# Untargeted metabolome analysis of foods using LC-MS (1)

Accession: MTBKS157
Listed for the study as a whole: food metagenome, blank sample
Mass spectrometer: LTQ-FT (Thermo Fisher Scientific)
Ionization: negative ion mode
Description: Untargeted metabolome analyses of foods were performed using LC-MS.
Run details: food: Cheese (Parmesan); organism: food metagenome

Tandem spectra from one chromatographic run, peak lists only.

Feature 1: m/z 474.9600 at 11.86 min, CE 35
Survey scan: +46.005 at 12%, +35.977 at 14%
ms2 = [(167.9632, 25), (265.1545, 37), (286.2003, 67), (287.9345, 179), (300.0208, 23), (307.9528, 55), (342.8819, 93), (345.1242, 53), (346.0864, 73), (350.1864, 86), (359.1482, 509), (361.6526, 23), (397.9550, 39), (403.0470, 73), (406.9859, 119), (412.2545, 43), (416.2424, 999), (417.2017, 418), (438.0710, 185), (439.3833, 30), (440.1176, 80), (445.1288, 41), (456.3617, 301), (457.2317, 27), (458.4654, 91)]

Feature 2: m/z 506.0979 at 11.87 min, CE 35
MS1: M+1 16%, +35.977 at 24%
ms2 = [(266.7746, 39), (270.7632, 44), (274.7819, 24), (315.1929, 111), (337.1927, 262), (343.8807, 119), (359.1449, 999), (377.7411, 44), (390.2038, 31), (398.4773, 108), (432.3165, 23), (438.2185, 47), (442.3742, 78), (446.2437, 899), (447.0780, 115), (448.2822, 217), (460.2902, 83), (467.1010, 43), (476.0983, 40), (488.3111, 121), (491.2172, 171)]

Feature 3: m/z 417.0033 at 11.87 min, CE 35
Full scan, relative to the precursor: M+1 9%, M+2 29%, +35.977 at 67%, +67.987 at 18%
ms2 = [(359.1345, 999)]

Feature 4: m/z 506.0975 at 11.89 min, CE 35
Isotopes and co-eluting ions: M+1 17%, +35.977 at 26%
ms2 = [(270.7362, 85), (337.2090, 436), (359.1818, 999), (386.4270, 24), (388.8334, 74), (390.9339, 93), (399.2500, 37), (430.4324, 20), (432.4300, 51), (442.2434, 63), (446.1304, 712), (447.3831, 25), (448.0415, 48), (460.1943, 153), (468.0450, 119), (488.0865, 445), (491.0424, 44)]

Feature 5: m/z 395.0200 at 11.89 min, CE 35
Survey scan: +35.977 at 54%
ms2 = [(168.2089, 69), (185.1743, 71), (203.0807, 180), (222.2303, 95), (225.0664, 22), (226.1804, 41), (227.2175, 22), (247.7844, 24), (266.3075, 56), (267.0369, 37), (268.8472, 154), (271.1709, 48), (278.1615, 114), (319.3385, 40), (322.9218, 29), (337.1703, 730), (351.1576, 163), (353.0491, 106), (359.0929, 999), (365.1442, 38), (376.3606, 47), (377.4176, 649)]

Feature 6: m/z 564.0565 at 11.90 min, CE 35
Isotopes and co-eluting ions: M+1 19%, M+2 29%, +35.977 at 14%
ms2 = [(266.8998, 37), (296.0803, 48), (318.0439, 21), (343.7538, 169), (403.1642, 32), (416.7968, 212), (424.0979, 36), (425.3453, 36), (428.0115, 33), (504.5285, 101), (506.0769, 47), (506.7745, 34), (518.0384, 80), (528.1716, 999), (546.0402, 23)]

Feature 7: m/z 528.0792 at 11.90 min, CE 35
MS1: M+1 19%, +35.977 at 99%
ms2 = [(210.8404, 67), (258.1840, 65), (268.9159, 78), (270.9059, 388), (316.2150, 52), (319.1077, 51), (329.0483, 122), (337.1486, 364), (343.8244, 55), (353.4091, 95), (359.1477, 958), (359.9932, 102), (366.3409, 96), (386.7145, 113), (398.8818, 117), (400.1334, 56), (401.9991, 340), (411.7998, 229), (437.0540, 49), (459.9313, 999), (469.9037, 158), (481.8373, 61), (489.1192, 103), (490.0298, 60), (491.5890, 191), (492.4355, 148), (498.0030, 48), (510.2006, 407)]

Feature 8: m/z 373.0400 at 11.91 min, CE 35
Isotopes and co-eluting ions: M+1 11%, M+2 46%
ms2 = [(128.0284, 98), (203.2302, 96), (209.2198, 105), (210.2605, 25), (225.0827, 52), (226.1860, 102), (227.0938, 27), (244.2440, 188), (301.0079, 21), (313.3067, 143), (315.2610, 242), (329.0775, 92), (331.3210, 52), (337.0140, 262), (355.1528, 999), (356.3671, 170)]

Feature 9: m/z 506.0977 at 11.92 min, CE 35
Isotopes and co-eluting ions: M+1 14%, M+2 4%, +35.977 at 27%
ms2 = [(212.7777, 61), (267.3150, 32), (285.1375, 33), (298.2927, 24), (337.1307, 157), (359.0746, 999), (373.9340, 38), (387.3050, 35), (388.1666, 23), (390.3336, 47), (398.3386, 73), (415.2291, 22), (438.1851, 28), (442.1189, 108), (446.2761, 334), (448.2717, 99), (467.2501, 66), (468.2540, 84), (469.2340, 46), (476.2706, 26), (484.9825, 21), (487.0545, 26), (488.2513, 143), (490.8918, 35)]

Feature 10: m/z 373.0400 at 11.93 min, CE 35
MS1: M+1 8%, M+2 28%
ms2 = [(127.9818, 36), (145.0957, 59), (146.0576, 88), (166.1653, 47), (181.9422, 32), (183.1816, 26), (185.1281, 23), (200.0707, 28), (203.1874, 192), (204.1793, 22), (209.9436, 28), (225.1089, 88), (226.2270, 60), (244.1145, 336), (253.1834, 22), (255.0988, 45), (313.2799, 115), (314.1561, 60), (315.2512, 216), (331.1629, 184), (337.2308, 188), (355.2236, 999), (356.3046, 367)]

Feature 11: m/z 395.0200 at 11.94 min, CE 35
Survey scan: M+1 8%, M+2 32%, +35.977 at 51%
ms2 = [(127.9008, 34), (146.0210, 137), (154.0793, 78), (185.1183, 79), (203.0878, 419), (204.1061, 33), (205.1242, 45), (226.0141, 144), (226.9976, 47), (249.1177, 60), (257.2891, 38), (268.9370, 102), (278.2895, 131), (296.1938, 24), (327.0446, 37), (337.1983, 999), (349.1301, 80), (351.2068, 135), (357.9244, 53), (359.1501, 441), (376.2874, 134), (377.2876, 826)]

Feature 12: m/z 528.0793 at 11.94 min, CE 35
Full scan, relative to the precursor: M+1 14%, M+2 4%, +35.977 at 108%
ms2 = [(162.8856, 67), (218.9174, 86), (267.0216, 87), (268.8973, 122), (270.7981, 312), (280.1823, 61), (315.1138, 52), (316.3580, 51), (319.3683, 65), (328.7767, 56), (337.1056, 544), (353.1222, 135), (354.0380, 78), (358.1252, 56), (359.0704, 413), (360.1022, 120), (388.8877, 110), (399.8678, 85), (401.9244, 443), (409.9854, 97), (412.0244, 286), (437.9482, 54), (459.7899, 999), (469.8904, 230), (490.2584, 137), (491.1634, 173), (492.2459, 562), (510.3318, 370)]
